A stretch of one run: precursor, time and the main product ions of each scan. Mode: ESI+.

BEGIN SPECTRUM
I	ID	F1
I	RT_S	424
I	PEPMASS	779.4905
Peak m/z;relative abundance
123.0424;19
137.0572;12
146.9812;15
181.0847;11
184.0744;109
193.0845;11
197.0791;11
211.0953;13
251.1251;10
252.1605;13
295.1171;14
322.1679;14
341.1573;12
351.1787;10
597.4869;21
721.4103;11
721.4796;15
723.4283;43
724.4329;18
776.5208;16
777.4745;167
779.4898;999
END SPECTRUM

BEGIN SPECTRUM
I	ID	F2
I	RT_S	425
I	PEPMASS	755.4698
Peak m/z;relative abundance
123.0417;13
184.0738;332
185.0765;11
209.0784;10
699.4055;35
700.4106;17
753.4542;18
755.4689;999
END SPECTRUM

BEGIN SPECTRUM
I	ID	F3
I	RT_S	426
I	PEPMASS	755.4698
Peak m/z;relative abundance
123.0424;26
184.0745;577
209.0796;25
699.4063;45
753.4538;37
755.4702;999
END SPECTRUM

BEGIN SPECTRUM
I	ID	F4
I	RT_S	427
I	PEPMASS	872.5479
Peak m/z;relative abundance
123.0435;43
125.0203;18
137.0602;18
181.0824;26
193.0846;18
197.0796;21
209.0794;35
223.0976;20
255.1194;26
267.1215;19
295.1514;23
311.1463;27
425.2142;18
439.2325;20
499.2526;21
605.4025;20
619.4146;23
791.4931;27
812.5244;30
813.5491;57
814.5620;24
872.5474;999
END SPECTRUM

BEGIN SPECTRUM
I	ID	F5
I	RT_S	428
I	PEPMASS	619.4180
Peak m/z;relative abundance
121.0613;13
123.0409;35
137.0578;18
181.0821;19
193.0804;15
195.0990;28
197.0785;23
209.0789;23
237.1104;15
255.1189;32
267.1219;13
311.1488;17
313.1630;24
329.1547;23
349.2003;15
477.9829;17
540.0035;34
558.0215;23
563.3524;40
616.4920;15
617.4031;125
619.4183;999
END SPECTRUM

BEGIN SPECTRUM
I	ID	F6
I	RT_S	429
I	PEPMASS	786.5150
Peak m/z;relative abundance
123.0419;45
137.0579;42
184.0739;999
185.0769;72
195.0992;35
269.0813;121
300.1607;44
315.1610;33
343.1542;76
346.1660;87
361.1657;36
371.1478;60
417.2255;109
445.2227;81
491.3019;71
519.2949;75
661.3600;42
726.4892;113
727.5014;49
735.4284;204
784.5878;53
786.5110;720
END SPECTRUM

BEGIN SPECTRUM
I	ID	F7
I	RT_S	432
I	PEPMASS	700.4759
Peak m/z;relative abundance
123.0423;98
137.0589;58
181.0836;53
195.0986;53
197.0798;46
209.0787;80
223.0963;43
237.1092;74
255.1194;73
256.1309;48
267.1207;55
274.1422;61
292.1508;39
320.1516;99
329.1569;60
385.1833;41
397.1856;41
528.3303;84
588.3508;65
640.4547;148
641.4564;60
700.4769;999
END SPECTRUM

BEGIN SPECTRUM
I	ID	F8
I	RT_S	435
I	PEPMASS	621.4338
Peak m/z;relative abundance
123.0429;32
137.0588;25
181.0839;33
191.0704;31
193.0830;23
197.0790;29
209.0786;19
235.1327;30
237.1087;38
255.1236;29
265.1034;21
295.1567;25
323.1475;25
329.1580;38
341.1584;19
477.9934;30
540.0103;70
563.3594;25
565.3722;45
618.5196;22
619.4218;214
621.4337;999
END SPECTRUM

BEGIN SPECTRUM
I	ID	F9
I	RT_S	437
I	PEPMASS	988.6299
Peak m/z;relative abundance
932.5671;20
933.5707;9
986.6155;258
988.6300;999
END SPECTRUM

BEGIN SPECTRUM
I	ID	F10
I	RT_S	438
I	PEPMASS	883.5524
Peak m/z;relative abundance
123.0407;33
165.0893;10
181.0850;20
193.0829;12
195.0976;14
197.0791;15
223.0945;11
237.1095;16
238.1131;10
253.1016;11
255.1206;24
265.1405;10
329.1602;11
397.1793;14
411.1918;12
455.2231;16
827.4929;27
828.4943;13
881.4276;10
881.5390;82
881.6263;35
883.5530;999
END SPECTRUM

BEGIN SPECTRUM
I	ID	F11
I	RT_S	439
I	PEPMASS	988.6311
Peak m/z;relative abundance
123.0433;16
181.0860;9
197.0795;10
295.1532;12
932.5723;14
986.6157;313
988.6320;999
END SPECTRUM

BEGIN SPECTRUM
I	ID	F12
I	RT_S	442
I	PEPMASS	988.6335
Peak m/z;relative abundance
123.0433;35
137.0584;48
177.0875;25
181.0860;45
195.0997;27
197.0783;40
209.0800;25
211.0988;29
223.0959;27
239.1292;29
295.1556;36
349.1873;29
368.1794;26
369.1552;26
455.2235;27
499.2475;33
513.2423;33
573.2464;26
907.5768;26
985.6433;32
986.6192;178
988.6335;999
END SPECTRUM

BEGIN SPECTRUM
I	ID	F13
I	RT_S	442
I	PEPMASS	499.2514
Peak m/z;relative abundance
121.0626;437
123.0419;999
137.0580;473
163.0730;431
179.0686;418
181.0840;759
183.0654;375
195.0980;654
197.0794;335
209.0785;472
211.0954;270
223.0970;420
237.1108;599
253.1047;321
255.1188;573
267.1233;396
295.1545;298
309.1683;298
311.1452;299
369.1846;403
497.2707;395
499.2514;510
END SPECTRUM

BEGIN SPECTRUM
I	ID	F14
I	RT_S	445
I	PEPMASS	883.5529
Peak m/z;relative abundance
137.0585;10
179.0672;8
181.0864;7
195.0992;9
197.0789;7
209.0791;16
223.0965;7
311.0958;9
323.1425;8
381.1873;7
385.1677;14
403.1825;8
431.1729;9
459.2439;13
487.2337;12
505.2420;8
533.3123;13
561.3038;8
827.4963;28
828.4929;11
881.5379;25
883.5537;999
END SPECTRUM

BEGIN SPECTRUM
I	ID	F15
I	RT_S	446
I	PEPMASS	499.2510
Peak m/z;relative abundance
121.0629;381
123.0418;999
137.0580;504
179.0675;434
179.1044;299
181.0835;876
183.0617;303
193.0834;278
195.0992;433
197.0816;291
209.0795;365
223.0947;433
235.1269;258
237.1095;438
251.1260;410
253.1066;295
253.1399;300
255.1194;500
267.1251;291
295.1542;261
369.1903;294
499.2491;358
END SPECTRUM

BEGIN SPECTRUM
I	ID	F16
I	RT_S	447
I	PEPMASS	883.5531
Peak m/z;relative abundance
123.0418;10
137.0592;12
181.0844;11
197.0806;10
209.0827;6
237.1120;7
251.1281;10
253.1065;6
253.1451;8
255.1224;6
269.1401;6
311.1476;5
403.1963;6
497.2386;6
827.4945;24
828.5086;10
829.5063;7
881.5427;26
883.5536;999
END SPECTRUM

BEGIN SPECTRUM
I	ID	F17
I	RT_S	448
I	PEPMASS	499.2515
Peak m/z;relative abundance
123.0424;751
123.0806;330
137.0581;659
163.0732;363
181.0839;999
193.0845;498
195.0996;471
197.0787;618
209.0776;476
223.0943;736
235.1330;405
237.1113;899
253.1067;500
255.1203;527
295.1534;691
309.1304;338
309.1693;436
367.1746;410
497.2386;400
497.2709;370
497.4193;608
499.2538;495
END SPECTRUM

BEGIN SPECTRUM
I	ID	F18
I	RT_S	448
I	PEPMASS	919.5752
Peak m/z;relative abundance
863.5109;23
864.5154;10
917.6094;5
919.5754;999
END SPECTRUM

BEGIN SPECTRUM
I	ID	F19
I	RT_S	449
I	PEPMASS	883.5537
Peak m/z;relative abundance
121.0602;27
123.0427;40
137.0592;30
181.0867;24
193.0863;32
209.0783;26
237.1104;39
251.1251;32
267.1206;28
269.1344;26
293.1728;21
353.1960;23
381.1880;23
425.2103;27
453.2074;28
473.2392;26
507.2569;23
515.2519;26
827.4944;33
828.4936;30
881.5385;71
883.5541;999
END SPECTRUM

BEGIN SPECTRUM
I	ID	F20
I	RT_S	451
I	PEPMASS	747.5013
Peak m/z;relative abundance
123.0424;13
181.0824;9
193.0861;7
209.0801;9
211.0923;7
223.0980;9
228.0877;10
237.1122;7
255.1190;14
385.1878;11
387.1974;9
403.1977;7
443.2234;7
617.3689;6
636.4062;8
688.5134;29
689.4341;6
689.5134;14
691.4409;36
692.4415;14
745.4877;99
747.5021;999
END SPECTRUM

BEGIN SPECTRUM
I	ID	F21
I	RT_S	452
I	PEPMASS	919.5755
Peak m/z;relative abundance
863.5151;26
864.5154;11
916.6135;21
917.6109;14
919.5755;999
END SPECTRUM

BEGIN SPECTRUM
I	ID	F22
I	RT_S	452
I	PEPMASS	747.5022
Peak m/z;relative abundance
123.0418;10
137.0565;7
181.0842;5
197.0802;7
209.0791;7
211.0940;5
255.1220;11
267.1227;5
329.1553;10
365.1973;5
385.1859;12
387.2025;11
399.2020;5
688.5114;10
691.4405;31
692.4429;12
693.4513;9
745.4866;92
747.5015;999
END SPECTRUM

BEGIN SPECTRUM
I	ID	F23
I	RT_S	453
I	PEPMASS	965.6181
Peak m/z;relative abundance
123.0410;13
137.0586;14
138.0607;10
181.0834;14
195.1019;10
197.0780;11
209.0770;11
237.1099;18
255.1160;9
270.1080;11
295.1560;10
439.2297;16
483.2574;13
683.3630;42
684.3591;21
685.3804;43
686.3714;20
803.5746;14
962.7012;12
963.4925;12
963.7164;12
965.6165;999
END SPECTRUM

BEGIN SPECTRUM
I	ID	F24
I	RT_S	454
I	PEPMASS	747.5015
Peak m/z;relative abundance
123.0424;32
137.0587;21
183.0613;15
193.0821;14
195.1023;12
197.0804;18
237.1119;17
253.1071;16
255.1200;25
269.1335;13
295.1521;15
311.1483;18
313.1561;14
385.1814;15
387.2054;14
691.4407;47
692.4396;13
693.4526;19
744.5482;14
745.3984;14
745.4884;72
747.5015;999
END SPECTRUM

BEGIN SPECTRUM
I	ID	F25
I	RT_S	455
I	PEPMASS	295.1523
Peak m/z;relative abundance
123.0404;258
123.0800;114
137.0580;105
137.0970;112
163.0730;112
164.1045;82
175.1173;67
179.0699;579
179.1058;130
180.0698;64
181.0827;67
195.0995;174
207.1001;64
221.1174;221
223.0961;140
235.0898;64
235.1274;229
237.1081;999
275.1213;68
293.1373;213
293.1691;182
295.1500;296
END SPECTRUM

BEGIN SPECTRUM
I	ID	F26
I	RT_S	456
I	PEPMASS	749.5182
Peak m/z;relative abundance
123.0416;28
137.0582;12
177.0931;11
181.0837;14
193.0838;11
197.0782;12
209.0793;13
223.0932;15
251.0935;11
255.1231;17
313.1611;16
329.1570;10
385.1847;12
387.2014;22
443.2236;10
619.3837;11
691.4343;10
693.4553;29
694.4571;12
746.5471;15
747.5044;276
749.5181;999
END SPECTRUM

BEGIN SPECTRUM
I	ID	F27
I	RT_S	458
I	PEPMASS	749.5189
Peak m/z;relative abundance
123.0416;14
137.0583;14
179.0666;13
181.0852;21
197.0788;15
205.0867;31
209.0804;14
211.0930;16
223.0960;14
251.0916;105
252.0946;16
255.1231;22
269.1030;16
575.3546;17
635.3756;19
687.4788;30
688.4849;15
693.4500;26
694.4615;14
747.5032;431
749.5192;999
END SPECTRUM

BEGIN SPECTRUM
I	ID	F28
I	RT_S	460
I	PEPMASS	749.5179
Peak m/z;relative abundance
123.0416;40
137.0569;19
181.0869;20
205.0856;24
209.0797;18
223.0947;24
233.0817;25
237.1120;23
251.0923;97
252.0937;20
255.1208;26
269.1025;90
270.1040;26
387.2012;21
403.1985;25
575.3523;47
635.3812;18
687.4779;63
688.4961;34
693.4551;43
747.5026;528
749.5176;999
END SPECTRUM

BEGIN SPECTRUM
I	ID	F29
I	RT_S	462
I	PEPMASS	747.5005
Peak m/z;relative abundance
123.0414;87
137.0569;60
181.0831;56
197.0768;49
205.0871;53
223.0958;69
233.0809;99
237.1113;47
251.0919;214
255.1209;60
269.1020;216
270.1071;57
329.1581;62
385.1871;65
387.1989;45
403.1975;43
575.3551;57
687.4802;161
693.4499;71
744.5383;213
745.5439;142
747.4997;999
END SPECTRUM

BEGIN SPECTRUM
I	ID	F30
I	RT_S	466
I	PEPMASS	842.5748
Peak m/z;relative abundance
123.0427;210
137.0568;80
181.0838;113
193.0878;69
195.1010;91
197.0799;96
209.0784;83
223.0966;110
237.1120;116
253.1069;80
255.1235;106
295.1558;99
325.1600;90
346.1672;99
369.1887;74
387.2003;84
427.2321;98
431.1945;72
471.2211;67
782.5543;117
783.5718;145
842.5754;999
END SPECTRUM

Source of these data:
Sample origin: Curvularia pisi
MS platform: impact HD
Study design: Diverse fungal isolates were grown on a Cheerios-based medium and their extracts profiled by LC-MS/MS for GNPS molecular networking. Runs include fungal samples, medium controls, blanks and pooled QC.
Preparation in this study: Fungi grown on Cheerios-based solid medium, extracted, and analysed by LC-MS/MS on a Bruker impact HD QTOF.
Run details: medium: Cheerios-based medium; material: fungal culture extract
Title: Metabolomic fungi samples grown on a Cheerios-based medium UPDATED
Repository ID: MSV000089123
